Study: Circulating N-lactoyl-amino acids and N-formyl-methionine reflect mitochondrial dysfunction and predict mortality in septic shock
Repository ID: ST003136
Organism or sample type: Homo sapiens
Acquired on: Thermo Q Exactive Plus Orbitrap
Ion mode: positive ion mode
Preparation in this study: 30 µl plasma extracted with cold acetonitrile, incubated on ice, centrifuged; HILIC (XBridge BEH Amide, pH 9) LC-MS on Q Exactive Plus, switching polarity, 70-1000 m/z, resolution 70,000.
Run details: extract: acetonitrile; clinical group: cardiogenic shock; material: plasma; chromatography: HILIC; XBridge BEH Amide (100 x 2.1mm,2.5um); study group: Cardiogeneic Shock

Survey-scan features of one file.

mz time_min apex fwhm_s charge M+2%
975.637 2.39 4.7e4 11 - -
516.109 2.39 4.6e4 6 - -
206.067 2.39 4.5e4 58 - -
141.102 2.39 4.4e4 6 - -
600.326 2.39 3.5e4 7 - -
478.293 2.41 1.2e6 28 - -
454.293 2.41 1.1e6 27 1 -
482.360 2.41 9.9e5 24 1 -
306.035 2.41 2.8e5 15 1 36
558.295 2.41 2.6e5 11 1 -
338.232 2.41 2.6e5 25 - -
500.077 2.41 2.1e5 28 1 40
151.061 2.41 1.5e5 10 - -
104.992 2.41 1.3e5 33 - -
514.093 2.41 1.3e5 12 1 37
574.317 2.41 1.1e5 29 - -
274.183 2.41 1.0e5 20 - -
162.055 2.41 9.7e4 15 - -
148.097 2.41 8.5e4 10 - -
452.277 2.41 7.9e4 21 - -
251.077 2.41 7.7e4 8 - -
530.088 2.41 7.1e4 24 - -
786.452 2.41 7.1e4 12 - -
997.624 2.41 6.6e4 16 - -
112.051 2.41 6.4e4 7 - -
546.119 2.41 5.7e4 19 - -
128.107 2.41 5.0e4 46 - -
147.076 2.41 4.6e4 10 - -
356.243 2.41 3.8e4 45 - -
180.102 2.41 3.7e4 11 - -
787.664 2.41 3.5e4 5 - -
231.088 2.43 1.1e6 10 1 -
480.309 2.43 9.2e5 25 1 -
516.305 2.43 2.5e5 13 1 -
504.308 2.43 2.4e5 13 1 -
142.086 2.43 1.6e5 10 - -
129.066 2.43 1.5e5 9 - -
736.402 2.43 1.5e5 9 1 -
524.275 2.43 1.3e5 13 1 -
384.275 2.43 1.2e5 22 - -
178.086 2.43 8.0e4 13 - -
417.319 2.43 7.9e4 28 - -
328.186 2.43 7.9e4 18 - -
134.081 2.43 7.5e4 10 - -
548.275 2.43 7.4e4 19 - -
177.077 2.43 7.2e4 7 - -
414.321 2.43 7.2e4 15 - -
95.024 2.43 6.2e4 10 - -
538.350 2.43 6.1e4 16 - -
137.046 2.43 5.9e4 9 - -
220.085 2.43 5.9e4 9 - -
540.305 2.43 4.7e4 8 - -
327.065 2.43 3.8e4 17 - -
777.693 2.43 3.7e4 18 - -
339.134 2.43 3.6e4 6 - -
109.032 2.45 1.4e5 6 - -
84.044 2.45 1.3e5 51 - -
145.097 2.45 1.2e5 11 - -
532.281 2.45 7.6e4 9 - -
358.095 2.45 6.2e4 24 - -
479.296 2.47 3.2e5 26 - -
182.079 2.47 1.8e5 11 - -
500.276 2.47 1.4e5 15 - -
316.240 2.47 9.2e4 26 - -
223.105 2.47 8.1e4 22 - -
490.291 2.49 1.7e5 16 1 -
362.072 2.49 7.2e4 8 - -
506.264 2.49 6.5e4 16 - -
520.279 2.49 3.8e4 10 - -
121.072 2.52 8.9e5 4 - -
501.278 2.54 3.7e4 21 - -
167.079 2.56 3.4e5 8 - -
476.276 2.56 1.8e5 16 1 -
96.044 2.56 1.6e5 14 - -
336.217 2.56 7.3e4 21 - -
155.154 2.56 5.7e4 17 - -
253.070 2.56 5.2e4 14 - -
387.293 2.56 5.1e4 34 - -
879.741 2.56 3.9e4 14 1 -
312.217 2.58 6.8e5 23 1 -
302.233 2.58 4.8e5 23 1 -
305.157 2.58 2.4e5 10 1 -
326.001 2.58 1.3e5 11 - -
140.068 2.58 8.8e4 15 - -
357.086 2.58 8.6e4 23 - -
246.080 2.58 7.9e4 16 - -
265.116 2.58 7.6e4 38 - -
550.291 2.58 7.6e4 30 1 -
276.041 2.58 7.2e4 14 - -
85.028 2.58 6.7e4 15 - -
327.998 2.58 5.5e4 10 - -
562.348 2.58 4.7e4 19 - -
122.069 2.58 4.5e4 10 - -
111.020 2.58 4.1e4 12 - -
162.986 2.58 3.6e4 9 - -
170.025 2.58 3.5e4 9 - -
102.066 2.60 5.0e5 11 1 -
324.046 2.60 1.2e5 29 1 -
341.975 2.60 4.3e4 11 - -
289.141 2.60 3.6e4 19 - -
188.014 2.62 1.7e5 11 - -
140.082 2.62 6.1e4 26 - -
234.043 2.62 5.6e4 12 - -
330.228 2.62 4.5e4 26 - -
113.071 2.66 1.1e5 12 - -
86.060 2.68 7.6e5 14 1 -
150.058 2.68 6.9e5 14 - -
208.112 2.68 9.5e4 9 - -
199.083 2.68 6.7e4 14 - -
90.037 2.68 6.0e4 14 - -
132.048 2.68 4.9e4 14 - -
211.119 2.68 4.6e4 14 - -
139.050 2.68 4.0e4 14 - -
116.071 2.70 5.9e5 14 1 -
186.113 2.70 4.4e5 14 1 -
74.096 2.70 3.0e5 58 - -
167.093 2.70 2.1e5 15 1 -
267.078 2.70 1.2e5 13 - -
414.300 2.70 1.1e5 38 - -
291.252 2.70 7.5e4 23 - -
180.088 2.70 6.5e4 12 - -
451.325 2.70 6.4e4 40 - -
123.941 2.70 5.2e4 33 - -
221.065 2.70 4.0e4 12 - -
488.277 2.70 3.9e4 12 - -
208.094 2.70 3.8e4 20 - -
283.052 2.70 3.8e4 13 - -
144.928 2.72 7.9e4 19 - -
245.096 2.72 7.1e4 13 - -
91.054 2.79 7.7e5 13 1 -
136.112 2.79 6.6e5 11 1 -
119.086 2.79 3.2e5 13 1 -
142.061 2.79 2.2e5 13 - -
128.954 2.79 2.0e5 19 - -
168.063 2.79 7.9e4 10 - -
95.060 2.79 5.4e4 19 - -
305.161 2.79 4.3e4 8 - -
326.043 2.79 4.2e4 25 - -
146.081 2.81 8.5e5 10 1 -
154.098 2.81 7.8e5 11 1 -
271.165 2.81 3.3e5 30 1 -
204.134 2.81 1.7e5 10 1 -
199.108 2.81 4.5e4 16 - -
291.171 2.81 4.5e4 24 - -
156.063 2.81 4.3e4 11 - -
333.028 2.81 4.0e4 13 - -
300.217 2.83 2.4e5 23 1 -
450.321 2.83 2.3e5 38 - -
432.311 2.83 1.8e5 39 1 -
235.119 2.83 1.3e5 13 - -
85.028 2.83 1.1e5 20 - -
167.074 2.83 8.5e4 10 - -
212.103 2.83 6.9e4 10 - -
134.081 2.83 6.2e4 10 - -
234.085 2.83 6.0e4 10 - -
498.319 2.83 4.9e4 19 - -
248.168 2.83 4.9e4 24 - -
291.214 2.83 4.3e4 21 - -
470.288 2.83 3.7e4 40 - -
135.997 2.85 1.3e5 15 - -
137.046 2.85 9.2e4 14 - -
189.056 2.85 4.9e4 10 - -
534.317 2.87 3.0e5 31 1 -
293.147 2.87 2.2e5 28 1 -
198.062 2.87 2.2e5 11 - -
132.987 2.87 1.9e5 15 - -
314.171 2.87 1.8e5 14 1 -
358.259 2.87 1.5e5 34 1 -
472.303 2.87 1.4e5 34 - -
309.007 2.87 7.5e4 19 - -
290.230 2.87 6.1e4 21 - -
285.071 2.87 6.0e4 21 - -
309.121 2.87 4.2e4 23 - -
464.129 2.87 4.0e4 9 - -
360.274 2.89 1.5e5 14 1 -
240.003 2.89 1.4e5 20 - -
359.124 2.89 1.3e5 24 - -
425.069 2.89 7.9e4 19 - -
108.056 2.89 6.9e4 24 - -
403.088 2.89 6.4e4 18 - -
375.098 2.89 4.3e4 23 - -
105.066 2.89 3.9e4 10 - -
127.039 2.89 3.8e4 24 - -
494.285 2.89 3.6e4 36 - -
180.066 2.93 8.4e5 22 1 -
105.034 2.93 7.2e5 20 1 -
224.029 2.93 6.0e5 19 1 -
154.061 2.93 6.0e5 5 - -
509.123 2.93 3.0e5 25 - -
190.050 2.93 2.7e5 26 1 -
405.202 2.93 1.8e5 19 1 -
118.065 2.93 1.6e5 23 - -
585.268 2.93 1.4e5 21 1 -
143.082 2.93 9.3e4 16 - -
214.144 2.93 8.3e4 21 - -
162.058 2.93 7.4e4 25 - -
194.085 2.93 6.7e4 11 - -
386.124 2.93 6.4e4 22 - -
174.055 2.93 5.3e4 15 - -
473.307 2.93 4.9e4 21 - -
467.348 2.93 4.5e4 35 - -
430.162 2.93 4.3e4 25 - -
334.165 2.95 6.8e5 15 1 2
137.071 2.95 3.5e5 24 - -
479.229 2.95 2.7e5 21 1 -
166.072 2.95 2.5e5 11 - -
107.967 2.95 1.6e5 34 - -
203.089 2.95 1.1e5 11 - -
245.186 2.95 7.8e4 21 - -
188.054 2.95 6.0e4 11 - -
317.056 2.95 5.8e4 25 - -
288.088 2.95 5.6e4 21 - -
477.213 2.95 5.1e4 22 - -
263.089 2.95 4.5e4 16 - -
247.083 2.95 4.4e4 30 - -
281.148 2.95 4.3e4 14 - -
215.070 3.00 8.5e4 10 - -
135.092 3.00 4.2e4 18 - -
305.086 3.02 1.2e6 11 1 -
151.062 3.02 1.2e6 13 1 -
154.061 3.02 9.6e5 9 1 -
324.059 3.02 7.3e5 11 1 7
286.104 3.02 6.9e5 11 1 -
283.104 3.02 5.3e5 13 1 -
321.060 3.02 4.3e5 11 1 7
341.157 3.02 3.5e5 11 1 -
112.051 3.02 2.8e5 13 - -
141.139 3.02 2.0e5 11 - -
140.053 3.02 1.5e5 9 - -
583.757 3.02 1.5e5 14 1 -
120.044 3.02 7.2e4 15 - -
195.077 3.02 7.1e4 17 - -
173.078 3.02 5.7e4 11 - -
344.156 3.02 5.2e4 11 - -
150.078 3.02 4.3e4 11 - -
187.108 3.02 3.7e4 15 - -
312.126 3.02 3.6e4 15 - -
136.062 3.04 1.2e5 13 - -
145.076 3.04 1.1e5 14 - -
185.092 3.04 6.4e4 13 - -
202.180 3.04 4.7e4 9 - -
217.072 3.04 4.1e4 14 - -
174.998 3.06 1.6e5 11 - -
246.108 3.06 5.6e4 9 - -
289.071 3.06 4.2e4 20 - -
130.050 3.06 3.9e4 16 - -
159.095 3.06 3.8e4 6 - -
257.150 3.08 7.1e5 11 1 -
279.132 3.08 5.1e5 7 1 -
104.992 3.08 2.1e5 12 - -
441.124 3.08 1.5e5 6 - -
181.061 3.08 1.2e5 11 - -
605.237 3.08 9.7e4 20 1 -
295.106 3.08 7.1e4 7 - -
230.140 3.08 6.8e4 80 - -
665.245 3.08 4.9e4 10 1 -
197.001 3.08 4.6e4 25 - -
227.029 3.08 4.6e4 8 - -
122.081 3.10 6.2e5 19 1 -
138.043 3.10 5.8e5 5 - -
174.103 3.10 3.5e5 6 1 -
200.054 3.10 3.5e5 6 - -
494.084 3.10 2.3e5 6 1 -
305.197 3.10 2.0e5 6 1 -
199.001 3.10 1.8e5 24 - -
125.071 3.10 1.8e5 26 - -
160.025 3.10 1.7e5 6 - -
100.112 3.10 1.5e5 87 - -
581.239 3.10 1.4e5 31 - -
308.183 3.10 1.3e5 9 - -
582.245 3.10 1.2e5 34 - -
490.132 3.10 8.3e4 10 - -
200.997 3.10 7.8e4 24 - -
269.126 3.10 7.7e4 6 - -
516.067 3.10 6.7e4 6 - -
235.108 3.10 5.6e4 5 - -
98.071 3.10 5.0e4 44 - -
641.214 3.10 4.5e4 14 1 -
315.203 3.10 3.5e4 9 - -
510.059 3.10 3.5e4 5 - -
181.010 3.12 5.3e5 6 - -
182.104 3.12 3.1e5 5 - -
75.055 3.12 1.8e5 29 - -
311.040 3.12 1.5e5 6 - -
196.984 3.12 9.4e4 6 - -
281.988 3.12 8.6e4 11 - -
468.099 3.12 8.5e4 5 - -
202.086 3.12 7.1e4 24 - -
127.123 3.12 5.3e4 5 - -
110.071 3.12 5.0e4 31 - -
130.065 3.12 4.5e4 9 - -
146.060 3.12 3.9e4 7 - -
286.180 3.12 3.8e4 7 - -
297.962 3.12 3.5e4 9 - -
273.084 3.14 5.9e5 5 - -
195.099 3.14 1.8e5 8 - -
226.069 3.14 6.6e4 5 - -
218.081 3.14 6.3e4 20 - -
641.308 3.14 3.6e4 6 - -
272.086 3.16 5.5e5 5 - -
188.071 3.16 4.2e5 11 1 -
325.017 3.16 2.6e5 6 - -
96.922 3.16 2.0e5 6 - -
139.042 3.16 1.1e5 4 - -
110.035 3.16 6.9e4 6 - -
481.068 3.16 6.1e4 5 - -
332.243 3.18 1.2e6 13 1 -
100.076 3.18 8.8e5 4 - -
114.051 3.18 8.1e5 5 - -
245.077 3.18 5.6e5 7 - -
80.948 3.18 5.3e5 11 - -
257.113 3.18 4.9e5 8 - -
145.079 3.18 4.7e5 5 - -
251.102 3.18 3.4e5 6 - -
396.162 3.18 2.6e5 7 - -
274.201 3.18 2.4e5 17 - -
267.059 3.18 1.9e5 5 - -
158.118 3.18 1.8e5 5 - -
177.075 3.18 1.3e5 7 - -
184.064 3.18 9.7e4 5 - -
152.022 3.20 7.9e5 9 - -
370.172 3.20 6.1e5 8 - -
370.208 3.20 4.8e5 14 - -
193.163 3.20 3.2e5 5 - -
85.028 3.20 1.1e5 6 - -
114.052 3.22 1.1e6 13 - -
227.009 3.22 1.8e5 10 - -
307.066 3.24 4.2e5 7 - -
114.733 3.24 2.8e5 9 - -
113.405 3.24 2.3e5 12 - -
265.081 3.24 1.3e5 8 - -
86.071 3.26 4.0e5 7 - -
585.160 3.26 1.8e5 9 - -
71.048 3.26 1.5e5 13 - -
300.155 3.28 8.9e5 11 1 -
339.141 3.28 8.5e5 10 - -
543.150 3.28 6.5e5 12 1 -
371.167 3.28 4.1e5 7 - -
99.043 3.28 4.0e5 12 - -
112.050 3.28 3.3e5 14 - -
226.082 3.28 3.2e5 14 - -
155.093 3.28 2.2e5 12 - -
213.134 3.28 2.1e5 8 - -
302.196 3.28 1.8e5 10 - -
258.108 3.28 1.4e5 13 - -
450.202 3.28 9.7e4 10 - -
80.050 3.30 4.2e5 54 - -
279.131 3.30 4.1e5 7 - -
256.300 3.30 1.6e5 104 - -
72.044 3.30 1.3e5 9 - -
415.197 3.34 3.2e5 6 - -
590.165 3.34 1.4e5 9 - -
127.123 3.35 2.8e5 4 - -
356.192 3.35 2.0e5 8 - -
114.080 3.37 1.0e6 5 - -
284.186 3.37 4.9e5 11 - -
124.087 3.37 3.6e5 101 - -
330.227 3.37 2.8e5 13 - -
245.103 3.37 2.5e5 18 - -
180.088 3.37 2.3e5 7 - -
313.134 3.37 7.4e4 8 - -
92.037 3.37 5.9e4 38 - -
79.450 3.41 1.2e5 6 - -
97.028 3.41 1.1e5 7 - -
88.064 3.41 9.7e4 25 - -
496.340 3.41 9.0e4 9 - -
810.599 3.41 5.8e4 10 - -
783.572 3.41 5.2e4 16 - -
351.066 3.41 4.9e4 6 - -
272.186 3.43 7.6e5 10 1 -
312.130 3.43 4.9e5 10 - -
223.097 3.43 4.5e5 9 - -
181.061 3.43 4.4e5 10 1 -
160.133 3.43 3.6e5 9 - -
229.082 3.43 3.2e5 7 - -
175.054 3.43 3.0e5 9 - -
181.086 3.43 3.0e5 10 - -
137.071 3.43 2.2e5 34 - -
585.271 3.43 1.9e5 7 1 -
133.050 3.43 1.5e5 9 - -
157.061 3.43 1.4e5 9 - -
115.039 3.43 1.3e5 9 - -
79.006 3.43 1.1e5 6 - -
211.071 3.43 1.1e5 9 - -
479.229 3.43 1.0e5 13 - -
93.022 3.43 4.9e4 15 - -
111.055 3.46 2.3e5 26 - -
114.128 3.46 1.6e5 9 - -
159.051 3.46 1.4e5 7 - -
216.196 3.46 1.3e5 5 - -
164.057 3.46 8.4e4 9 - -
248.128 3.46 7.2e4 7 - -
378.177 3.46 5.0e4 6 - -
329.005 3.46 4.4e4 38 - -
251.103 3.46 3.6e4 6 - -
125.164 3.48 4.8e5 5 - -
259.093 3.48 2.9e5 9 - -
139.050 3.48 2.1e5 9 - -
179.147 3.48 1.6e5 4 - -
174.149 3.48 1.4e5 11 - -
